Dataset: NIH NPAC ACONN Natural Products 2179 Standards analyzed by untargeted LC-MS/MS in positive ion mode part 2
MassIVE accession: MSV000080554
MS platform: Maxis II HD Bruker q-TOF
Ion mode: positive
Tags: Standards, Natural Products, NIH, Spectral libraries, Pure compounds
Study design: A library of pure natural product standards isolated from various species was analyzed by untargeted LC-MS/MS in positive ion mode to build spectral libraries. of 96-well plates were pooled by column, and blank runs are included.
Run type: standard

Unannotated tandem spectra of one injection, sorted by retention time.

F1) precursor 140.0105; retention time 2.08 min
76.996 | 18
78.998 | 16
80.991 | 34
88.992 | 37
93.978 | 7
96.991 | 13
97.007 | 100
99.003 | 74
106.972 | 16
106.990 | 13
120.991 | 11
124.903 | 11
124.965 | 64
125.001 | 12
125.972 | 34
126.999 | 11
140.012 | 12

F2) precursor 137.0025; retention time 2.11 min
70.947 | 4
76.996 | 5
77.986 | 15
83.021 | 5
86.000 | 41
86.993 | 97
90.101 | 5
91.989 | 9
95.009 | 100
96.000 | 43
96.905 | 5
97.007 | 10
100.979 | 6
101.000 | 8
102.954 | 4
104.015 | 64
105.006 | 6
116.006 | 12
116.072 | 6
116.995 | 6
125.013 | 16

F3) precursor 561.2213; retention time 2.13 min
83.059 | 2
84.043 | 3
85.027 | 1
86.059 | 2
130.051 | 8
181.051 | 17
182.053 | 1
193.090 | 1
206.058 | 1
221.050 | 3
221.081 | 17
222.086 | 3
261.089 | 2
299.101 | 3
301.116 | 1
327.099 | 6
338.108 | 1
373.106 | 3
374.105 | 2
398.122 | 3
415.150 | 3
432.176 | 3
433.174 | 2
515.221 | 1
516.202 | 1
544.198 | 9
545.201 | 2
561.221 | 100

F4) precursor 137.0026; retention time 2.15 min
77.984 | 29
86.002 | 27
86.992 | 49
87.999 | 10
95.009 | 100
95.998 | 85
96.987 | 5
97.003 | 13
104.015 | 67
107.003 | 10
108.009 | 5
116.004 | 13
118.993 | 5
125.012 | 10

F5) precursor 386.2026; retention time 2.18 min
86.059 | 100
87.062 | 33
95.089 | 9
105.072 | 13
118.032 | 9
119.087 | 12
130.039 | 12
135.959 | 11
136.043 | 14
145.104 | 14
152.943 | 21
159.127 | 12
170.958 | 37
171.115 | 11
183.029 | 11
187.149 | 19
188.965 | 16
189.092 | 9
218.918 | 9
230.961 | 16
245.125 | 18
248.965 | 28
252.100 | 15
266.978 | 9
277.093 | 11
291.999 | 10
344.099 | 11
361.163 | 9

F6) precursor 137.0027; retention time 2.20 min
76.994 | 7
77.986 | 37
78.977 | 9
85.987 | 6
86.003 | 46
86.993 | 100
87.930 | 10
88.933 | 6
95.009 | 93
95.976 | 4
95.998 | 63
96.092 | 6
97.887 | 5
100.948 | 5
104.013 | 38
105.004 | 5
116.005 | 7
125.011 | 7

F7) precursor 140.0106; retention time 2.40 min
74.094 | 12
78.996 | 68
79.019 | 12
80.022 | 13
80.993 | 31
87.970 | 12
88.991 | 8
93.987 | 21
95.945 | 10
97.006 | 82
98.980 | 10
99.004 | 100
101.993 | 12
106.993 | 18
108.968 | 21
110.012 | 14
110.982 | 5
115.018 | 12
117.015 | 78
118.019 | 10
122.969 | 23
124.965 | 57
125.002 | 9
125.959 | 9
127.000 | 12
127.970 | 5

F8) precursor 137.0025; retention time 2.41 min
74.977 | 5
76.996 | 7
77.987 | 16
86.002 | 26
86.992 | 63
90.088 | 4
95.010 | 100
95.999 | 85
97.004 | 11
102.952 | 4
104.015 | 41
105.002 | 5
107.001 | 5
108.009 | 8
116.007 | 20

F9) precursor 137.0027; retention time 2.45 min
73.979 | 5
74.975 | 6
77.987 | 23
86.003 | 31
86.993 | 75
95.009 | 100
95.976 | 5
95.999 | 62
97.001 | 16
104.016 | 43
116.007 | 7
125.008 | 9

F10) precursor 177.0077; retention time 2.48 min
79.020 | 5
86.003 | 39
86.993 | 20
87.999 | 6
95.009 | 100
96.007 | 33
97.005 | 16
104.015 | 55
105.013 | 20
107.003 | 6
108.994 | 10
116.006 | 33
117.004 | 21
117.999 | 7
125.012 | 10
126.010 | 10
147.007 | 10

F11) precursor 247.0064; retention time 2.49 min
90.903 | 25
97.008 | 6
99.005 | 5
108.913 | 7
125.002 | 21
125.974 | 6
126.927 | 5
140.995 | 26
143.014 | 69
143.983 | 53
153.894 | 47
158.982 | 7
159.007 | 100
168.919 | 39
168.992 | 30
171.907 | 35
186.930 | 59
187.004 | 95
189.916 | 24
204.943 | 7

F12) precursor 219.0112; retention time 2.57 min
90.949 | 4
97.007 | 7
99.006 | 10
140.998 | 16
143.931 | 5
143.984 | 56
145.979 | 6
159.009 | 100
160.997 | 8
168.948 | 7
201.006 | 5

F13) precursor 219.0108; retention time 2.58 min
97.007 | 10
99.001 | 8
140.994 | 9
143.933 | 9
143.983 | 31
145.981 | 6
153.925 | 5
158.955 | 17
159.008 | 100

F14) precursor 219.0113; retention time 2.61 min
78.997 | 5
79.020 | 6
91.963 | 5
97.006 | 7
99.003 | 11
125.968 | 6
140.996 | 12
143.935 | 5
143.984 | 48
145.979 | 14
158.957 | 8
159.007 | 100
163.992 | 6
177.013 | 5
201.003 | 7

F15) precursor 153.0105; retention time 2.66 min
75.001 | 10
77.020 | 11
78.995 | 25
79.020 | 8
88.991 | 7
96.985 | 9
97.008 | 100
101.016 | 24
104.974 | 16
106.977 | 8
107.009 | 6
109.009 | 16
110.022 | 7
110.926 | 7
115.019 | 8
117.001 | 7
118.016 | 20
123.002 | 36
124.986 | 6
125.958 | 26
139.008 | 9
139.100 | 11
140.982 | 42
141.018 | 63
141.986 | 15
142.997 | 8
143.968 | 10
150.967 | 8

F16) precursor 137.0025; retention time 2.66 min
71.006 | 4
74.011 | 7
77.987 | 20
86.003 | 33
86.085 | 4
86.992 | 91
87.927 | 10
87.997 | 4
90.002 | 10
95.009 | 100
95.999 | 91
97.006 | 23
99.006 | 8
104.015 | 36
108.131 | 5
109.008 | 5
116.007 | 38
118.001 | 7
125.015 | 7

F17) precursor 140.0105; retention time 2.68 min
78.996 | 42
79.021 | 6
80.993 | 28
87.020 | 8
88.991 | 7
93.987 | 10
95.008 | 6
97.008 | 100
97.117 | 5
99.003 | 96
101.004 | 8
101.991 | 6
102.009 | 16
104.958 | 9
108.999 | 12
110.010 | 15
115.008 | 4
117.006 | 18
118.996 | 13
122.950 | 4
124.966 | 41
125.972 | 12
127.992 | 6

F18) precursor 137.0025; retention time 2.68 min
74.972 | 5
77.986 | 19
78.013 | 5
86.003 | 26
86.992 | 89
87.926 | 5
95.009 | 100
95.999 | 69
97.006 | 6
104.015 | 20
107.992 | 4
116.007 | 27
120.007 | 6
125.011 | 16

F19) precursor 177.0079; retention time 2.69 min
86.003 | 33
86.996 | 15
87.998 | 5
95.009 | 100
96.006 | 23
97.004 | 15
104.015 | 37
105.014 | 10
116.006 | 30
117.004 | 12
117.999 | 8
125.009 | 5
126.009 | 9
138.004 | 5
147.006 | 10

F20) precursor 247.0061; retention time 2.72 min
90.903 | 12
108.915 | 10
125.001 | 24
126.927 | 5
140.997 | 11
143.013 | 46
143.983 | 22
153.876 | 4
153.895 | 29
159.007 | 100
168.918 | 31
168.991 | 41
171.906 | 25
186.929 | 47
187.003 | 83
189.915 | 14
204.939 | 8

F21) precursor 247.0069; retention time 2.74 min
90.904 | 15
97.009 | 6
108.914 | 10
125.002 | 22
126.929 | 4
140.998 | 29
142.975 | 5
143.013 | 46
143.986 | 18
153.895 | 23
159.008 | 100
160.013 | 6
168.918 | 31
168.995 | 29
171.907 | 23
171.977 | 5
186.929 | 63
187.002 | 64
189.915 | 14
204.941 | 7

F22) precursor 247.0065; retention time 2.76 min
90.903 | 12
108.913 | 7
125.001 | 17
125.974 | 10
140.999 | 22
143.012 | 47
143.984 | 32
153.897 | 21
159.008 | 100
168.917 | 19
168.993 | 24
171.905 | 38
186.929 | 56
187.003 | 81
189.915 | 17

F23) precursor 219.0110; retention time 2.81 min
97.005 | 5
99.003 | 15
105.034 | 6
110.986 | 9
124.051 | 6
140.998 | 27
143.932 | 5
143.983 | 59
158.953 | 11
159.008 | 100
161.014 | 9
168.952 | 4
201.096 | 4
219.009 | 10

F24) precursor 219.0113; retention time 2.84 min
99.005 | 5
125.974 | 9
133.102 | 5
140.996 | 7
143.984 | 38
145.980 | 7
158.955 | 11
159.008 | 100
160.010 | 8
219.014 | 13

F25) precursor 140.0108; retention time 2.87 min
78.997 | 22
80.992 | 8
88.977 | 9
88.990 | 13
89.016 | 13
97.008 | 100
99.004 | 98
101.002 | 7
102.990 | 10
108.981 | 9
117.017 | 6
118.998 | 9
119.014 | 11
122.986 | 6
124.965 | 22
125.970 | 12
132.000 | 7

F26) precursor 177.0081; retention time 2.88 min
76.997 | 6
86.003 | 29
86.995 | 5
87.994 | 8
95.009 | 100
96.008 | 28
97.004 | 12
104.014 | 45
105.013 | 18
107.997 | 4
108.996 | 6
116.006 | 17
117.004 | 13
118.001 | 11
125.012 | 8
126.010 | 7
146.009 | 12
147.007 | 10

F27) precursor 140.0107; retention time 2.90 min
78.997 | 15
79.021 | 5
80.977 | 6
90.991 | 15
93.983 | 7
97.006 | 63
98.001 | 5
98.964 | 7
99.005 | 100
110.008 | 15
116.971 | 5
117.013 | 24
119.014 | 17
120.990 | 5
122.969 | 6
122.989 | 5
123.973 | 5
123.993 | 6
124.938 | 6
124.964 | 30

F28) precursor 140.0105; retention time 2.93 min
78.958 | 27
78.996 | 20
79.019 | 76
79.034 | 49
80.989 | 95
88.988 | 24
91.944 | 23
97.012 | 57
99.002 | 100
106.954 | 18
109.980 | 30
110.010 | 23
115.013 | 30
117.013 | 16
118.003 | 22
118.996 | 21
123.003 | 43
124.958 | 21
125.951 | 10
125.975 | 40

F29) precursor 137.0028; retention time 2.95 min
76.998 | 6
77.984 | 12
86.004 | 28
86.992 | 88
94.985 | 5
95.009 | 100
95.894 | 5
95.998 | 64
97.003 | 15
104.014 | 45
116.007 | 10
125.011 | 10

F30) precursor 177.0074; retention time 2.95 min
77.988 | 10
86.004 | 19
86.994 | 14
87.999 | 4
95.010 | 100
96.006 | 31
97.004 | 8
104.014 | 42
105.012 | 13
107.995 | 5
108.993 | 4
116.006 | 21
117.006 | 18
118.000 | 7
125.011 | 10
126.010 | 11
146.008 | 9
147.004 | 5

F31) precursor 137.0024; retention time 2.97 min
76.996 | 9
77.987 | 16
86.002 | 24
86.992 | 56
87.930 | 5
87.995 | 5
95.010 | 100
95.999 | 54
97.003 | 7
99.007 | 8
104.015 | 45
107.001 | 6
116.004 | 9

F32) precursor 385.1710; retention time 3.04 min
79.020 | 100
81.016 | 5
105.070 | 11
131.086 | 10
141.073 | 5
142.079 | 9
143.087 | 14
145.102 | 6
155.086 | 7
157.103 | 12
159.120 | 5
171.116 | 4
173.134 | 12
183.117 | 9
185.134 | 18
201.126 | 5
219.140 | 6
229.123 | 37
230.128 | 7
247.133 | 17
289.145 | 12

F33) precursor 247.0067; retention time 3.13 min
90.904 | 28
93.983 | 4
108.912 | 9
109.979 | 8
113.017 | 4
125.001 | 14
125.975 | 7
126.925 | 9
140.996 | 30
143.013 | 34
143.983 | 34
153.893 | 38
159.008 | 100
161.994 | 7
168.917 | 28
168.992 | 33
171.905 | 88
186.928 | 64
187.001 | 37
189.916 | 12
204.937 | 7
229.128 | 7
247.006 | 4

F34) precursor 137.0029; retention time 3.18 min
76.997 | 8
77.988 | 30
86.004 | 33
86.992 | 99
95.009 | 100
95.999 | 82
97.003 | 4
99.004 | 5
104.013 | 36
107.008 | 5
108.996 | 5
109.984 | 4
116.006 | 11
118.994 | 7
124.991 | 4
125.013 | 5
127.003 | 4

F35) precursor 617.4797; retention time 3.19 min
83.049 | 14
85.025 | 18
96.090 | 14
145.050 | 22
145.102 | 31
147.117 | 28
148.124 | 14
174.035 | 15
203.145 | 16
206.049 | 15
213.161 | 14
216.179 | 17
230.965 | 13
255.211 | 32
256.216 | 18
273.221 | 100
274.229 | 18
291.230 | 29
295.104 | 14
308.066 | 15
325.110 | 15
327.087 | 18
389.114 | 14
406.094 | 14
419.192 | 13
439.087 | 15
460.307 | 17
544.232 | 14

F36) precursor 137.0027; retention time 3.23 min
71.007 | 7
77.896 | 6
77.987 | 20
78.017 | 5
86.001 | 23
86.993 | 73
87.984 | 5
87.998 | 11
95.009 | 100
95.999 | 84
104.014 | 61
108.011 | 13
116.006 | 18
118.947 | 6
125.013 | 13

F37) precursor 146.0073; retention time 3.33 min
71.988 | 21
77.919 | 13
77.990 | 23
78.886 | 9
86.003 | 49
86.995 | 29
87.925 | 13
87.997 | 38
88.967 | 16
95.009 | 100
95.999 | 16
101.021 | 26
103.014 | 13
104.016 | 63
104.065 | 15
108.926 | 19
108.957 | 13
115.054 | 15
116.007 | 50
116.059 | 14
116.912 | 19
118.908 | 16
125.014 | 18
127.967 | 18
134.922 | 14
136.911 | 12
137.938 | 13
138.953 | 12

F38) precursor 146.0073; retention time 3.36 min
76.997 | 24
81.069 | 30
86.992 | 35
87.929 | 26
88.965 | 23
89.901 | 20
89.969 | 33
90.911 | 9
90.948 | 45
95.009 | 77
95.904 | 27
96.000 | 100
104.018 | 8
105.044 | 20
107.948 | 17
115.048 | 16
116.054 | 20
129.071 | 32
131.084 | 28
134.903 | 28
134.923 | 19
134.941 | 16
136.935 | 26
137.000 | 16

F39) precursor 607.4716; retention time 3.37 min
83.086 | 5
97.048 | 4
109.102 | 7
159.119 | 5
185.131 | 6
227.181 | 10
253.196 | 5
257.231 | 7
259.175 | 5
269.090 | 5
271.207 | 8
293.981 | 4
297.226 | 5
304.081 | 5
311.137 | 6
315.230 | 100
316.232 | 22
317.244 | 7
333.236 | 39
334.252 | 12
345.211 | 7
357.218 | 14
414.210 | 4
424.144 | 4
529.198 | 6
529.809 | 5
549.352 | 5
589.368 | 7

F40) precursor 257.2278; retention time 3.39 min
79.054 | 20
81.070 | 46
82.071 | 24
91.056 | 19
93.070 | 53
95.086 | 27
101.950 | 68
105.070 | 80
107.086 | 56
109.101 | 20
119.084 | 31
119.933 | 19
119.962 | 33
121.099 | 41
131.085 | 32
133.104 | 41
134.957 | 84
135.117 | 31
137.015 | 18
147.117 | 26
147.902 | 19
150.944 | 16
152.969 | 33
161.137 | 19
173.132 | 17
175.150 | 29
187.147 | 30
257.229 | 100

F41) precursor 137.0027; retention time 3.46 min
76.996 | 8
77.987 | 23
79.020 | 8
86.002 | 22
86.992 | 44
88.071 | 5
95.009 | 39
95.999 | 100
97.002 | 6
98.995 | 5
104.015 | 52
116.007 | 6
118.002 | 6

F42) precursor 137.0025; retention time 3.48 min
72.068 | 5
76.996 | 4
77.986 | 51
86.003 | 28
86.992 | 76
94.981 | 4
95.009 | 100
95.997 | 69
104.015 | 20
116.006 | 28
118.950 | 5
125.013 | 5

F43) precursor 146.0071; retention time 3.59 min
70.957 | 19
71.926 | 12
86.006 | 68
86.992 | 77
88.966 | 53
90.948 | 100
95.000 | 59
104.013 | 27
116.009 | 33
116.909 | 17
124.016 | 22
125.961 | 58
126.016 | 24
134.919 | 50
135.923 | 27
136.910 | 17
136.940 | 39
137.939 | 18
138.936 | 44

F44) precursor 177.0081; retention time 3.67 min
76.997 | 11
77.987 | 11
79.020 | 5
86.003 | 29
86.998 | 16
87.998 | 9
91.054 | 6
95.010 | 100
96.006 | 32
97.005 | 16
104.015 | 48
105.013 | 23
106.010 | 5
108.994 | 10
116.006 | 36
117.004 | 21
118.001 | 8
125.011 | 6
126.010 | 11
146.007 | 5
147.007 | 12

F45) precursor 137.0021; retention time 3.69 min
76.996 | 5
77.987 | 19
86.003 | 17
86.089 | 5
86.993 | 45
87.930 | 4
95.009 | 100
95.998 | 51
97.003 | 5
101.908 | 5
102.956 | 5
104.016 | 37
116.005 | 14

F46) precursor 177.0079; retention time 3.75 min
86.002 | 13
86.992 | 14
91.055 | 7
95.010 | 100
96.006 | 23
97.001 | 10
104.015 | 39
105.013 | 8
108.995 | 8
116.006 | 18
117.003 | 15
125.010 | 13
126.008 | 13
146.008 | 7
147.007 | 16

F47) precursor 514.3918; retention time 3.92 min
93.070 | 1
95.086 | 2
99.046 | 2
107.085 | 1
109.102 | 2
119.084 | 1
123.080 | 2
123.118 | 2
125.061 | 13
126.064 | 2
131.049 | 2
133.103 | 2
135.082 | 2
135.119 | 2
137.133 | 1
143.085 | 1
147.045 | 1
147.118 | 2
149.061 | 6
149.134 | 2
177.056 | 10
189.092 | 1
201.089 | 2
207.066 | 22
339.233 | 2
343.266 | 1
383.261 | 8
514.392 | 100

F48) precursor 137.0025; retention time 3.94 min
77.986 | 6
82.062 | 5
86.006 | 17
86.991 | 65
88.980 | 7
89.056 | 6
91.889 | 6
91.978 | 9
94.981 | 9
95.010 | 100
95.998 | 74
97.005 | 7
104.015 | 51
105.006 | 8
117.006 | 8
121.079 | 7
125.009 | 8

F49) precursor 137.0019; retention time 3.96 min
76.997 | 14
77.987 | 12
80.009 | 4
86.012 | 16
86.914 | 5
86.992 | 100
87.987 | 9
90.006 | 12
93.994 | 10
94.039 | 6
95.010 | 69
95.999 | 84
97.001 | 8
99.006 | 9
102.954 | 6
103.923 | 4
104.013 | 47
118.950 | 6
125.011 | 21

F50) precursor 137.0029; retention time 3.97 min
80.010 | 6
85.949 | 4
86.001 | 21
86.992 | 100
87.930 | 6
87.994 | 6
95.009 | 26
95.999 | 67
96.997 | 8
102.958 | 7
104.013 | 25
107.001 | 6
109.005 | 5
116.009 | 7
125.014 | 6

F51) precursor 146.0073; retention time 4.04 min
77.989 | 7
86.994 | 68
90.948 | 14
95.009 | 100
95.986 | 14
96.001 | 47
97.005 | 22
104.014 | 35
106.980 | 5
116.007 | 6
116.990 | 7
137.944 | 6
